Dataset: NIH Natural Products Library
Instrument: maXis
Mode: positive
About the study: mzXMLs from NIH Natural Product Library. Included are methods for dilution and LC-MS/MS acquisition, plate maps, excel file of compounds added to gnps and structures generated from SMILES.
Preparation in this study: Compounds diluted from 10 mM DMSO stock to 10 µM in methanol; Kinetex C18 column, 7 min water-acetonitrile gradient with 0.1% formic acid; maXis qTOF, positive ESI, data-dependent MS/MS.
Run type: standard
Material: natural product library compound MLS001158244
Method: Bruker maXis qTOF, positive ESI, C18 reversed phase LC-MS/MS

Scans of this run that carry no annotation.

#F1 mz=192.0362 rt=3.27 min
(150.092,100)
(108.080,57)
(106.065,56)
(134.059,39)
(149.080,27)
(122.063,21)
(117.053,20)
(143.000,19)
(181.074,18)
(139.058,17)
(98.956,17)
(107.075,16)
(120.103,16)
(174.080,16)

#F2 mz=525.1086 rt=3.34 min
(371.940,100)
(318.901,86)
(339.886,84)
(170.985,78)
(240.090,76)
(188.908,70)
(284.027,60)
(337.165,44)
(330.959,37)
(220.909,17)
(369.912,8)

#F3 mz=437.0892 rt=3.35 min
(282.992,100)
(319.036,96)
(304.923,91)
(306.900,68)
(291.108,67)
(181.120,65)
(241.044,63)
(317.854,42)
(364.774,21)
(361.747,19)
(168.933,18)
(142.185,9)
(177.885,9)

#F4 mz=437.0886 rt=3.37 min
(322.912,100)
(297.919,97)
(321.937,89)
(272.842,87)
(268.918,84)
(247.116,80)
(274.954,77)
(292.880,74)
(372.189,61)
(322.998,59)
(345.238,59)
(368.665,59)
(239.883,57)
(286.859,57)

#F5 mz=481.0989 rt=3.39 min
(471.981,100)
(265.898,97)
(445.915,84)
(199.856,83)
(427.890,72)
(270.880,71)
(143.124,69)
(355.940,69)
(132.991,66)
(359.233,62)
(259.889,59)
(239.064,53)
(478.342,53)
(265.953,52)

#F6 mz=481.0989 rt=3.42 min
(307.884,100)
(326.955,92)
(198.923,90)
(361.807,88)
(217.071,84)
(241.863,82)
(164.975,80)
(214.047,74)
(236.896,74)
(315.876,73)
(249.773,71)
(115.027,63)
(329.822,63)
(252.916,59)

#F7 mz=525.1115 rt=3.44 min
(357.888,100)
(275.931,93)
(368.214,90)
(513.091,83)
(334.717,76)
(272.898,75)
(428.852,75)
(454.954,71)
(308.901,64)
(387.796,64)
(447.177,63)
(212.068,58)
(234.107,56)
(262.897,56)

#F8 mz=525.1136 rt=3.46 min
(274.868,100)
(335.128,96)
(372.896,96)
(307.975,92)
(302.976,89)
(391.931,89)
(170.990,87)
(479.169,85)
(241.093,79)
(312.870,79)
(332.786,79)
(370.835,79)
(426.977,79)
(208.933,77)

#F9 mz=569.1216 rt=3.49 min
(496.542,100)
(538.348,91)
(360.903,83)
(300.332,71)
(305.124,71)
(523.882,71)
(279.181,68)
(305.159,66)
(343.897,66)
(365.177,62)
(561.407,60)
(567.275,58)
(135.018,57)
(246.994,57)

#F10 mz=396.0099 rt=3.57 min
(378.128,100)
(350.144,98)
(334.106,92)
(362.117,85)
(363.091,77)
(307.116,56)
(347.085,51)
(290.042,49)
(138.062,48)
(157.970,46)
(292.100,44)
(242.083,43)
(262.088,43)
(236.128,42)

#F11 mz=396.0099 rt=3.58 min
(334.104,100)
(362.098,93)
(378.137,60)
(378.230,40)
(318.084,36)
(317.115,34)
(335.139,34)
(142.848,34)
(349.299,34)
(220.099,33)
(306.115,33)
(320.100,31)
(290.118,30)
(307.049,30)

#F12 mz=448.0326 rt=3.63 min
(380.147,100)
(327.215,65)
(349.962,55)
(445.235,55)
(295.194,54)
(295.087,45)
(301.215,43)
(251.895,41)
(392.160,41)
(248.963,40)
(297.023,40)
(239.092,37)
(281.090,37)
(352.106,36)

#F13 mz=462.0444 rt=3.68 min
(365.413,100)
(267.115,80)
(287.854,77)
(138.971,72)
(192.909,69)
(267.090,69)
(280.810,67)
(194.116,64)
(294.224,64)
(331.198,61)
(212.095,59)
(157.021,56)
(181.122,55)
(404.157,53)

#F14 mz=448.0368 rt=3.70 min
(380.145,100)
(323.102,48)
(99.072,42)
(265.094,41)
(295.099,41)
(323.220,40)
(100.078,39)
(284.893,38)
(187.077,36)
(326.366,35)
(158.927,34)
(231.914,34)
(381.155,34)
(267.038,33)

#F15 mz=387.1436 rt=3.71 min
(205.127,100)
(178.120,49)
(206.136,33)
(245.068,32)
(135.004,30)
(377.248,29)
(242.058,27)
(149.025,26)
(203.119,20)
(304.176,20)
(126.875,17)
(253.997,17)
(158.085,16)
(267.086,14)

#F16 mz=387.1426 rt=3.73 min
(205.131,100)
(206.132,32)
(178.119,23)
(165.056,17)
(229.092,15)
(203.119,14)
(190.918,13)
(158.145,12)
(179.128,12)
(198.985,12)
(350.129,11)
(196.117,11)
(183.029,10)
(175.122,10)

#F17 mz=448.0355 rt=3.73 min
(295.095,100)
(380.153,60)
(381.160,30)
(323.094,29)
(99.072,26)
(254.091,24)
(268.099,23)
(283.145,23)
(321.158,22)
(192.790,20)
(196.137,20)
(239.103,20)
(302.027,20)
(133.961,19)

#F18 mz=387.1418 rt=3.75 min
(205.132,100)
(178.120,45)
(206.133,20)
(132.830,6)
(175.166,6)
(165.055,6)
(205.053,6)
(111.140,6)
(162.977,6)
(270.097,6)
(196.126,5)
(119.926,5)
(179.121,5)
(249.100,5)

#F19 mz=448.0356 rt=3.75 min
(380.144,100)
(295.097,45)
(381.151,34)
(239.071,31)
(132.993,30)
(100.076,29)
(276.053,29)
(265.155,28)
(189.063,28)
(272.136,28)
(352.119,28)
(382.144,27)
(99.065,26)
(267.160,26)

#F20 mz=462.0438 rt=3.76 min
(211.085,100)
(133.066,98)
(279.124,73)
(275.931,71)
(139.032,70)
(232.930,70)
(292.934,67)
(277.176,62)
(447.189,62)
(295.109,60)
(433.139,60)
(267.103,57)
(135.002,54)
(301.008,54)

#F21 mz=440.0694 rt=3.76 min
(273.121,100)
(245.125,89)
(189.104,25)
(136.056,23)
(179.156,23)
(438.236,23)
(183.174,23)
(232.976,23)
(312.965,23)
(261.183,22)
(200.944,21)
(107.961,20)
(283.980,17)
(346.930,16)

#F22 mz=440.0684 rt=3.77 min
(151.079,100)
(245.124,63)
(273.122,48)
(160.088,32)
(136.052,31)
(275.280,31)
(274.122,26)
(203.994,25)
(191.124,25)
(302.792,23)
(306.084,23)
(257.108,22)
(298.864,19)
(322.819,19)

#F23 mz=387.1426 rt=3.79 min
(205.130,100)
(178.118,24)
(206.134,10)
(179.126,4)

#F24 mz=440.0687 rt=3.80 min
(245.134,100)
(191.116,83)
(167.106,47)
(196.129,46)
(137.051,45)
(136.049,44)
(218.108,44)
(151.067,42)
(273.122,41)
(241.065,38)
(251.105,38)
(179.953,38)
(259.139,37)
(193.997,36)

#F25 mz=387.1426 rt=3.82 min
(205.130,100)
(178.120,25)
(206.133,11)

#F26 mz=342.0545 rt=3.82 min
(135.045,100)
(245.071,34)
(149.080,32)
(219.949,31)
(149.127,28)
(193.122,28)
(166.911,26)
(194.085,26)
(228.072,25)
(194.893,21)
(194.913,20)
(292.019,16)
(147.851,15)
(243.075,14)

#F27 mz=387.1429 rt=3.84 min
(205.131,100)
(178.119,30)
(206.131,13)

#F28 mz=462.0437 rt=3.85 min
(212.083,100)
(313.131,94)
(158.025,71)
(323.216,68)
(184.043,66)
(198.096,66)
(211.081,60)
(229.074,60)
(182.066,55)
(300.107,55)
(416.180,55)
(228.060,53)
(432.158,52)
(230.081,51)

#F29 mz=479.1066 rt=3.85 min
(121.064,100)
(348.229,49)
(211.141,39)
(432.266,26)
(373.884,25)
(477.332,24)
(148.049,24)
(201.017,23)
(213.148,23)
(112.074,22)
(156.945,22)
(314.184,21)
(459.214,20)
(146.058,20)

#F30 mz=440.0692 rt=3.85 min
(273.120,100)
(245.127,67)
(136.051,58)
(261.113,41)
(246.125,40)
(191.120,37)
(160.072,36)
(151.078,34)
(223.770,23)
(262.121,23)
(148.069,22)
(192.124,21)
(115.015,21)
(137.049,21)

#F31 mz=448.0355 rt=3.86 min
(380.149,100)
(295.096,92)
(99.067,66)
(381.149,33)
(296.095,23)
(240.087,21)
(211.073,20)
(263.977,16)
(318.017,16)
(258.106,16)
(278.121,15)
(209.109,15)
(307.092,14)
(108.066,14)

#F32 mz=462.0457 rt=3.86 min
(347.883,100)
(147.056,98)
(279.031,96)
(99.030,83)
(248.078,80)
(302.242,80)
(211.076,76)
(245.954,70)
(129.976,69)
(174.057,69)
(351.960,69)
(404.877,69)
(187.014,67)
(274.940,67)

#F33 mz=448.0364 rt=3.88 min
(380.148,100)
(295.098,50)
(381.157,34)
(99.067,33)
(282.083,20)
(211.067,16)
(382.151,15)
(239.066,14)
(294.107,14)
(264.101,13)
(296.100,12)
(211.848,11)
(212.083,11)
(267.099,11)

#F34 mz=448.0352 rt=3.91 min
(295.096,100)
(380.149,92)
(99.068,72)
(323.088,27)
(381.155,25)
(353.118,21)
(95.061,20)
(211.075,16)
(196.088,15)
(267.105,15)
(211.099,14)
(223.106,13)
(279.096,13)
(254.095,12)

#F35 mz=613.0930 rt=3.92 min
(431.154,100)
(205.126,42)
(432.154,25)
(178.117,18)
(429.136,18)
(436.006,17)
(133.085,16)
(459.000,16)
(570.835,16)
(444.814,14)
(285.051,13)
(489.479,13)
(314.170,13)
(254.936,13)

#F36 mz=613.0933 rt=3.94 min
(431.157,100)
(205.132,89)
(432.166,41)
(433.159,24)
(445.134,16)
(280.119,14)
(369.009,14)
(265.087,14)
(405.895,13)
(275.958,13)
(399.914,12)
(178.112,12)
(206.137,12)
(277.083,12)

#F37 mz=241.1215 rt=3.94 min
(230.111,100)
(153.068,68)
(220.102,58)
(143.084,55)
(97.933,51)
(176.952,49)
(115.010,48)
(212.100,48)
(114.968,47)
(106.034,41)
(134.944,36)
(139.042,34)
(139.878,29)
(212.823,9)

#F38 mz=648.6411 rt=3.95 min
(275.089,100)
(205.132,76)
(417.956,76)
(239.156,72)
(471.169,71)
(495.429,69)
(470.177,66)
(463.168,64)
(101.006,60)
(216.919,60)
(409.190,60)
(174.890,57)
(499.704,57)
(322.858,55)

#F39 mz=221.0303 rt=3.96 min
(212.097,100)
(194.086,72)
(171.066,45)
(153.060,41)
(193.085,35)
(101.952,33)
(112.006,32)
(127.005,32)
(175.063,32)
(134.092,31)
(139.046,30)
(157.056,29)
(213.104,29)
(207.084,26)

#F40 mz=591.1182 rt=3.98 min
(409.174,100)
(353.112,70)
(149.070,30)
(354.116,25)
(410.177,24)
(107.060,12)
(121.075,9)
(120.043,8)
(150.076,8)
(205.050,4)

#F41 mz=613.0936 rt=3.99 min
(431.152,100)
(205.127,54)
(432.165,30)
(173.097,17)
(375.055,16)
(433.155,15)
(117.962,15)
(410.184,14)
(152.999,14)
(150.078,13)
(363.751,13)
(431.221,13)
(206.134,13)
(223.091,12)

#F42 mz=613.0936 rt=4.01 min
(431.152,100)
(205.133,51)
(432.156,42)
(124.081,33)
(511.145,30)
(526.175,29)
(307.130,28)
(292.049,27)
(356.139,26)
(431.095,26)
(435.150,26)
(439.132,25)
(325.891,24)
(462.088,24)

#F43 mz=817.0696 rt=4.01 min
(409.176,100)
(353.112,61)
(410.179,34)
(354.123,22)
(411.181,9)
(149.074,8)
(355.107,7)
(243.016,6)
(408.127,6)
(431.174,6)
(132.072,6)
(356.814,6)
(391.154,6)
(278.925,6)

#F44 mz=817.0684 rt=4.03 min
(409.177,100)
(353.111,72)
(410.178,57)
(354.118,40)
(149.071,25)
(353.156,23)
(301.149,22)
(493.742,17)
(457.965,16)
(269.816,16)
(119.058,15)
(469.779,15)
(120.044,15)
(411.183,15)

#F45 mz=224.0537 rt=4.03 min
(150.090,100)
(195.085,51)
(194.084,42)
(195.105,39)
(169.894,34)
(108.079,28)
(175.032,28)
(140.968,28)
(151.102,27)
(107.059,26)
(122.094,26)
(150.108,26)
(114.927,24)
(162.048,22)

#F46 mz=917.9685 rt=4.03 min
(511.116,100)
(510.111,62)
(512.099,60)
(789.979,54)
(453.947,38)
(513.109,37)
(448.836,34)
(677.997,33)
(228.028,29)
(249.943,29)
(292.975,29)
(244.016,28)
(254.968,28)
(489.149,28)

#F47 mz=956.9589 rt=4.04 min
(510.107,100)
(512.104,62)
(511.107,57)
(508.660,28)
(452.788,26)
(513.104,26)
(431.165,24)
(474.826,23)
(746.792,23)
(402.997,23)
(509.819,22)
(473.708,21)
(248.040,21)
(514.103,20)

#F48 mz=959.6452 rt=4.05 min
(510.110,100)
(512.109,70)
(511.112,39)
(513.107,30)
(161.995,15)
(781.668,14)
(206.022,13)
(701.361,12)
(483.431,12)
(479.370,12)
(198.006,11)
(511.182,11)
(832.902,11)
(188.010,11)

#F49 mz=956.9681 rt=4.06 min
(510.108,100)
(512.105,91)
(511.108,62)
(746.244,15)
(383.038,15)
(197.019,13)
(556.208,12)
(474.879,12)
(513.103,12)
(161.175,11)
(250.041,11)
(492.081,11)
(510.003,11)
(198.015,11)

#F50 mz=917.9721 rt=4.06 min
(431.149,100)
(512.096,87)
(510.101,74)
(299.935,65)
(514.124,65)
(361.943,60)
(291.913,57)
(321.927,56)
(789.992,56)
(135.009,55)
(511.100,55)
(703.160,55)
(749.112,55)
(471.160,51)

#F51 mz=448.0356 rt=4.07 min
(295.097,100)
(380.147,70)
(99.068,56)
(381.151,21)
(267.099,18)
(323.086,16)
(324.098,11)
(239.072,11)
(254.088,10)
(296.096,10)
(211.074,10)
(352.122,9)
(365.140,8)
(221.092,8)

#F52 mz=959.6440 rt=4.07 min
(510.108,100)
(512.105,89)
(511.111,54)
(513.108,28)
(291.234,14)
(230.034,13)
(507.095,13)
(510.190,12)
(418.897,12)
(192.997,12)
(572.311,12)
(416.042,11)
(764.976,11)
(227.228,10)

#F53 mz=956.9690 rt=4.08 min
(510.111,100)
(511.116,62)
(512.107,55)
(513.112,20)
(235.987,12)
(511.762,12)
(507.131,11)
(230.045,9)
(206.017,9)
(325.065,9)
(248.046,9)
(212.829,8)
(796.647,8)
(492.143,8)

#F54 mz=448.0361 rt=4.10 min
(380.149,100)
(295.094,90)
(99.069,58)
(381.152,32)
(323.086,21)
(322.102,12)
(238.102,11)
(282.090,10)
(253.082,10)
(296.100,9)
(283.088,9)
(225.927,8)
(300.849,8)
(362.144,8)

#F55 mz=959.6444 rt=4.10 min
(510.103,100)
(512.106,94)
(513.113,45)
(511.105,38)
(188.019,16)
(514.108,15)
(212.027,11)
(369.253,11)
(231.042,10)
(435.735,10)
(338.686,9)
(395.884,9)
(410.753,9)
(508.821,9)

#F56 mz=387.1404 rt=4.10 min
(205.130,100)
(103.040,35)
(255.127,34)
(324.125,32)
(339.137,32)
(105.989,30)
(178.122,30)
(322.132,29)
(307.137,28)
(354.132,28)
(106.876,27)
(323.101,27)
(323.144,27)
(338.100,26)

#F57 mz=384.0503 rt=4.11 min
(205.128,100)
(322.141,91)
(340.121,36)
(296.126,36)
(354.127,36)
(279.121,35)
(368.146,35)
(326.135,34)
(226.077,31)
(127.072,30)
(369.160,29)
(267.184,28)
(320.142,28)
(323.116,27)

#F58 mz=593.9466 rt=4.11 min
(510.108,100)
(409.173,73)
(512.109,73)
(456.751,52)
(176.991,48)
(433.826,48)
(408.891,46)
(337.036,43)
(206.035,42)
(107.965,41)
(158.994,40)
(482.088,39)
(161.987,39)
(198.009,39)

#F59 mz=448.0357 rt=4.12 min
(295.095,100)
(99.067,70)
(380.147,68)
(381.150,29)
(323.090,21)
(267.100,11)
(296.097,10)
(100.076,10)
(240.101,9)
(283.088,9)
(230.079,9)
(237.088,8)
(382.163,7)
(282.090,7)

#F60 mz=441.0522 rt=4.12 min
(353.112,100)
(409.180,48)
(205.046,39)
(121.077,33)
(149.066,32)
(354.111,29)
(261.110,28)
(376.888,27)
(108.043,25)
(246.112,25)
(208.059,24)
(267.096,23)
(346.948,23)
(352.172,23)
